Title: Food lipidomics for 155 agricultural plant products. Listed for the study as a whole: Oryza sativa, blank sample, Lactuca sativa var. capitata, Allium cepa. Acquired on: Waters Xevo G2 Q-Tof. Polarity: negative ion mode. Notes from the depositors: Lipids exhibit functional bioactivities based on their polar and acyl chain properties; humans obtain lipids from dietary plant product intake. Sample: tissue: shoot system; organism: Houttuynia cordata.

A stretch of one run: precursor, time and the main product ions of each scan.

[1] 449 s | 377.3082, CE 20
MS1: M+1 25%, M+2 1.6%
153.1177;16,
155.1456;10,
171.1411;20,
195.1682;15,
196.1888;11,
223.1632;32,
223.1942;13,
231.1321;35,
281.2843;20,
377.3035;100

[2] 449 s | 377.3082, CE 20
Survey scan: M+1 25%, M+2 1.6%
109.0272;14,
153.1225;19,
155.1499;35,
171.1377;25,
195.1642;23,
196.1806;17,
221.1515;25,
223.1673;25,
224.1908;15,
377.3081;100

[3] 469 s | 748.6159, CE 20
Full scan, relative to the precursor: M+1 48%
149.0609;9,
150.0575;3,
188.0833;7,
202.1088;6,
392.2657;5,
407.3071;4,
526.4033;6,
581.4937;3,
728.3682;4,
748.6192;100

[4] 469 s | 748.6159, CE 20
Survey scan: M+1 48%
149.0618;13,
163.0681;2,
188.0881;5,
202.0929;2,
203.1016;2,
256.1534;3,
339.2224;3,
407.3063;3,
475.3787;3,
748.6160;100

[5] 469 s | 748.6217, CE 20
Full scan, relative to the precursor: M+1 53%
150.0654;2,
187.0752;3,
188.0852;8,
189.0922;8,
202.1016;10,
271.1707;2,
272.1729;4,
339.2362;3,
713.4530;4,
748.6151;100

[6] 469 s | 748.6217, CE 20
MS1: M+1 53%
149.0632;12,
159.0406;3,
188.0862;6,
189.0984;3,
202.1094;3,
372.0687;3,
420.3069;4,
473.9798;4,
475.3704;4,
748.6195;100

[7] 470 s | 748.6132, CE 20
149.0597;10,
173.0563;2,
202.1012;7,
202.1143;3,
256.1432;2,
271.1742;2,
339.2488;1,
369.2787;1,
475.3561;1,
748.6127;100

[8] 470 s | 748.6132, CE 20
149.0604;8,
150.0689;2,
151.0773;2,
188.0844;7,
202.1010;3,
203.1024;9,
351.2207;2,
594.4690;1,
612.5392;2,
748.6147;100

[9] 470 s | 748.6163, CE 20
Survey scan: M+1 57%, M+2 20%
149.0601;7,
149.0693;5,
188.0877;7,
189.0815;2,
202.0995;6,
203.1078;2,
339.2260;5,
376.7903;2,
679.5437;3,
748.6208;100

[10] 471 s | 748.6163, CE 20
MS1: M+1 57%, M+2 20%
149.0613;5,
150.0630;3,
189.1029;2,
202.1054;6,
203.1024;2,
257.1527;5,
340.2362;4,
407.2888;2,
544.4330;2,
748.6138;100

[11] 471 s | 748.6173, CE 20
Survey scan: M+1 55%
149.0653;9,
173.0636;4,
188.0819;3,
202.1022;5,
203.1088;4,
215.0978;4,
257.1502;3,
271.1699;5,
339.2494;3,
748.6134;100

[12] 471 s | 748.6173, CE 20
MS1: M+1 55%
149.0625;8,
188.0845;3,
202.1006;4,
202.1246;4,
203.1167;3,
256.1463;8,
330.1340;3,
460.3321;4,
594.5289;3,
748.6163;100

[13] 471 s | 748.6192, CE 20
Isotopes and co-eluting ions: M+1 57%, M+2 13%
136.0539;2,
149.0600;12,
188.0871;5,
202.1021;6,
203.1031;2,
271.1776;2,
339.2335;3,
341.2574;2,
543.4206;2,
748.6196;100

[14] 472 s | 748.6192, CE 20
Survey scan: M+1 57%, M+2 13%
149.0612;6,
150.0613;1,
159.9791;3,
188.0860;4,
189.1058;2,
203.1071;3,
256.1509;4,
339.2475;2,
475.3530;4,
748.6141;100

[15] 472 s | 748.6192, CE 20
149.0619;15,
188.0852;6,
189.0905;2,
203.1068;2,
271.1693;5,
339.2330;2,
407.2883;3,
475.3541;3,
475.3948;3,
748.6170;100

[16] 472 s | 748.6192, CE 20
149.0577;4,
150.0627;1,
188.0793;5,
202.0989;2,
256.1492;5,
271.1736;3,
324.2146;1,
407.3021;2,
475.3678;5,
748.6141;100

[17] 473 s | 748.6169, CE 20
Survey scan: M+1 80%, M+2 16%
149.0581;3,
189.0874;2,
202.0967;3,
202.1086;4,
339.2365;2,
392.2760;2,
475.3491;4,
528.4006;2,
544.4324;2,
748.6109;100

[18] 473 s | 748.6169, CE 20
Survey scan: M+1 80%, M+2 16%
149.0619;7,
150.0592;2,
188.0876;3,
189.0898;4,
202.1004;4,
256.1423;3,
258.1630;2,
339.2402;3,
680.5424;3,
748.6149;100

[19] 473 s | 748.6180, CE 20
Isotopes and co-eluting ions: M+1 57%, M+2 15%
149.0556;11,
149.0652;8,
162.0707;4,
188.0827;11,
203.1046;3,
339.2403;2,
386.3233;3,
406.2762;2,
461.3481;2,
748.6183;100

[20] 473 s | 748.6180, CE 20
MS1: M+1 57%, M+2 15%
136.0526;1,
149.0631;14,
188.0816;8,
202.0938;2,
202.1074;2,
256.1414;6,
257.1497;2,
271.1645;3,
462.0215;4,
748.6177;100

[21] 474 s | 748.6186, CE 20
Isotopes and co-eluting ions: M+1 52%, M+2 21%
149.0619;5,
163.0714;3,
188.0968;5,
202.0925;2,
203.1075;3,
256.1469;6,
340.2590;2,
409.3082;3,
410.4178;3,
748.6151;100

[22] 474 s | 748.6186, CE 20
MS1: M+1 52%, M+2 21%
145.1001;4,
149.0505;2,
149.0620;4,
188.0818;2,
189.0912;4,
203.1107;2,
271.1696;2,
339.2215;2,
475.3649;2,
748.6196;100

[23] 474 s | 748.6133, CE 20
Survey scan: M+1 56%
149.0609;7,
188.0804;2,
189.0813;1,
202.0981;2,
204.1109;2,
256.1507;2,
271.1668;2,
339.2231;3,
407.3066;2,
748.6149;100

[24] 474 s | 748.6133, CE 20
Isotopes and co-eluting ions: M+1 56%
146.0303;15,
149.0655;2,
174.0733;2,
203.1093;7,
256.1404;6,
257.1477;2,
339.2383;3,
528.4169;4,
611.9369;2,
748.6207;100

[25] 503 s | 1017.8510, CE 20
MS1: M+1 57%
503.4081;12,
504.4081;6,
531.4472;100,
532.4440;32,
533.4554;5,
559.4761;48,
560.4752;31,
952.1785;6,
1017.8505;36

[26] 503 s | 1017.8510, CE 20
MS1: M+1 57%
503.4125;8,
504.4099;9,
531.4395;100,
532.4437;22,
559.4763;35,
560.4825;27,
920.7933;5,
1017.8496;60

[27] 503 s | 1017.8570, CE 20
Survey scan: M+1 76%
503.4123;15,
504.4141;7,
531.4446;100,
532.4464;45,
533.4526;5,
559.4793;36,
560.4830;17

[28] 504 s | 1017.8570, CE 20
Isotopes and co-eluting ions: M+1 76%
503.4148;18,
504.4405;6,
531.4418;100,
532.4428;41,
533.4442;6,
559.4732;39,
559.5947;11,
559.6422;6,
560.4710;23,
1017.8503;61

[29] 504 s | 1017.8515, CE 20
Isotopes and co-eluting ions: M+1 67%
503.3636;8,
503.4073;17,
504.4218;4,
531.4423;100,
532.4398;32,
533.4498;5,
559.4739;34,
560.4755;6,
1017.8559;33

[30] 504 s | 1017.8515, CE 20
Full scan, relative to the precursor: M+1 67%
503.4116;15,
503.5127;7,
531.4451;100,
532.4433;36,
533.4500;7,
559.4716;24,
560.4893;13

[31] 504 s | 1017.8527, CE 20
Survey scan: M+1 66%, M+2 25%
503.4135;11,
503.5442;6,
504.4277;10,
531.4380;100,
532.4409;28,
533.4490;4,
559.4731;19,
560.4705;9,
1017.8467;41

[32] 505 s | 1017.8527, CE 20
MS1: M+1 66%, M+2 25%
503.4083;16,
531.4411;100,
532.4466;34,
536.0331;16,
559.4746;42,
560.4679;7,
560.4967;6,
1017.8489;35

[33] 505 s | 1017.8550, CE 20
133.0363;4,
503.4169;10,
531.4413;100,
532.4502;33,
559.4760;27,
560.4834;19,
1017.8494;47

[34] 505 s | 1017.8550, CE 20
503.4019;7,
503.4421;6,
531.4385;100,
532.4518;25,
533.4556;4,
559.4702;26,
1017.8500;34

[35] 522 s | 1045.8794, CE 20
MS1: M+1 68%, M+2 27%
503.4178;7,
531.4393;100,
531.4878;15,
532.4445;37,
533.4573;5,
559.4789;28,
1045.8827;37

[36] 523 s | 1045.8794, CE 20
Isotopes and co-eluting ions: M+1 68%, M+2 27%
503.4093;5,
531.4407;100,
532.4470;50,
559.4744;22,
560.4824;6,
1045.8799;51

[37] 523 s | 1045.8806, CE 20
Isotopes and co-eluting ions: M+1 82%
503.4241;4,
531.4424;100,
532.4482;43,
533.4485;4,
559.4746;24,
560.4756;8,
1045.8790;40

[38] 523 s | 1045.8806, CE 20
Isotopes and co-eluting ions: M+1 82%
513.4273;4,
531.4435;100,
532.4423;32,
533.4510;6,
559.4791;29,
560.4784;7,
1045.8785;36

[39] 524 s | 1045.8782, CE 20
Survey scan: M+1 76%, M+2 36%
531.4420;100,
532.4423;35,
533.4438;5,
559.4710;29,
560.4791;13,
1045.8788;33

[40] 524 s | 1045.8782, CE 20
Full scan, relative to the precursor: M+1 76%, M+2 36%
531.4423;100,
532.4469;29,
559.4725;36,
560.4763;13,
1045.8759;36

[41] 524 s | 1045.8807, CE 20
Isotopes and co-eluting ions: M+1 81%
503.4147;4,
531.4414;100,
532.4473;36,
533.4494;6,
559.4698;50,
560.4796;22,
561.4810;4,
1045.8762;41

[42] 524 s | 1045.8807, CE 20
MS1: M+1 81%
531.4387;100,
532.4474;40,
559.4688;65,
560.4724;26,
1045.8756;55

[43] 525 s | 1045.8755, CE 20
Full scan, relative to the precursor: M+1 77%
531.4411;100,
532.4434;33,
533.4505;4,
559.4725;63,
560.4711;26,
1045.8773;42

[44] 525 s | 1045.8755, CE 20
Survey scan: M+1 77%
531.4422;100,
531.5926;6,
532.4473;28,
533.1208;4,
559.4723;65,
560.4738;25,
1045.8802;49

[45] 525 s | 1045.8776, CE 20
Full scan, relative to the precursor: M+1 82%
513.4305;4,
531.4405;98,
532.4443;33,
559.4743;100,
559.6213;5,
560.4697;31,
561.4777;5,
587.4868;4,
1045.8748;64

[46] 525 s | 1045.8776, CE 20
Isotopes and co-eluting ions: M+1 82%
531.4414;100,
532.4468;33,
533.4460;10,
559.4706;96,
560.4752;29,
561.4890;7,
1045.8719;76

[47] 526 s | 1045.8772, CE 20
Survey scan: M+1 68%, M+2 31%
531.4398;98,
532.4429;30,
559.4730;100,
560.4704;41,
1045.8798;54

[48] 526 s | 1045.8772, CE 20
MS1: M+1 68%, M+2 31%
531.4418;95,
532.4449;30,
559.4700;100,
560.4790;36,
561.4719;5,
1045.8737;71

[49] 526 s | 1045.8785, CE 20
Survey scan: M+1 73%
531.4407;75,
532.4471;27,
533.4522;6,
559.4700;100,
560.4753;37,
1045.8776;52

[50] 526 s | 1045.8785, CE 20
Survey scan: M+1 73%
531.4429;59,
532.4449;28,
559.4713;100,
560.4753;22,
561.4789;5,
1045.8773;48

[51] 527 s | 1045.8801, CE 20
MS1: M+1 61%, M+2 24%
531.4402;57,
532.4418;19,
533.4421;5,
559.4749;100,
559.6722;6,
560.4773;32,
1045.8842;50

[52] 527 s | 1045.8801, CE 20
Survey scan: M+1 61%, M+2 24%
402.1944;5,
531.4447;76,
532.4457;32,
559.4734;100,
560.4711;42,
587.5056;4,
1045.8820;60

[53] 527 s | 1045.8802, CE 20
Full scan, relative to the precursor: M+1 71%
531.4425;53,
532.4445;22,
559.4725;100,
560.4758;29,
587.4914;4,
1045.8792;37

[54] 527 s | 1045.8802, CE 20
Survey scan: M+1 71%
531.4408;67,
532.4424;29,
559.4714;100,
560.4777;35,
1045.8716;65

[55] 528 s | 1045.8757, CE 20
531.4411;63,
532.4498;22,
559.4728;100,
560.4745;40,
561.4763;6,
1045.8862;35

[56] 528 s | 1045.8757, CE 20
531.4387;48,
532.4437;18,
559.4760;100,
560.4840;34,
561.4846;4,
1045.8773;41

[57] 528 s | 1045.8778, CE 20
485.4343;5,
531.4410;62,
532.4445;13,
559.4736;100,
559.5378;5,
560.4809;49,
1045.8782;54

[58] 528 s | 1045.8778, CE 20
531.4415;58,
532.4474;17,
559.4733;100,
559.7260;5,
560.4738;60,
561.4684;4,
1045.8798;57

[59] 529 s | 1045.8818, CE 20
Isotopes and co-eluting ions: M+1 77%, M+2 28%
125.0206;8,
531.4463;57,
532.4451;15,
533.4571;4,
559.4056;4,
559.4771;100,
560.4787;48,
1045.8773;44

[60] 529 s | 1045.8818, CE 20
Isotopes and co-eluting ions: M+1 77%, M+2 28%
531.4335;50,
532.4352;9,
559.4731;100,
560.4717;47,
560.6196;5,
561.4786;5,
573.8946;7,
1045.8890;49
